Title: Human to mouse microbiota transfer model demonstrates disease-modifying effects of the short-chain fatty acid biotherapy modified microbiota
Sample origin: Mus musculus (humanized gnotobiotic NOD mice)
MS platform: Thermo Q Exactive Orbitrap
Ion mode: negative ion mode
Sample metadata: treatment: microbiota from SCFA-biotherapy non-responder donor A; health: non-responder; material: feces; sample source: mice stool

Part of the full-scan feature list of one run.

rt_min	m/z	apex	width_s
5.23	272.1137	3.4e5	12
5.23	277.1214	3.3e5	46
5.25	115.0764	2.1e6	10
5.25	200.0927	1.4e6	15
5.25	337.0923	1.4e6	30
5.25	339.0724	1.2e6	22
5.25	308.1132	9.5e5	35
5.25	609.1452	8.2e5	40
5.25	208.0614	6.3e5	73
5.25	239.0928	5.9e5	27
5.25	292.0830	5.9e5	39
5.25	244.0285	5.6e5	11
5.25	394.1139	5.3e5	48
5.25	365.0874	5.1e5	50
5.25	305.1053	5.0e5	14
5.25	301.0743	4.6e5	21
5.25	370.0958	4.3e5	13
5.25	224.0563	4.3e5	35
5.25	340.1396	4.1e5	56
5.25	248.0580	4.1e5	47
5.25	288.0873	4.0e5	8
5.25	404.1353	3.7e5	13
5.25	496.3094	3.6e5	34
5.26	293.0668	2.5e6	12
5.26	311.0773	1.6e6	35
5.26	639.1561	1.4e6	25
5.26	313.1085	1.1e6	27
5.26	281.0667	9.5e5	35
5.26	318.0982	7.5e5	27
5.26	375.1450	7.3e5	13
5.26	269.1028	6.2e5	40
5.26	241.1193	6.2e5	28
5.26	215.1400	5.9e5	35
5.26	299.1287	5.7e5	23
5.26	232.0627	5.7e5	15
5.26	255.0511	5.6e5	24
5.26	299.0757	5.2e5	64
5.26	490.3615	4.8e5	47
5.26	182.0821	4.1e5	16
5.28	224.0928	2.6e6	15
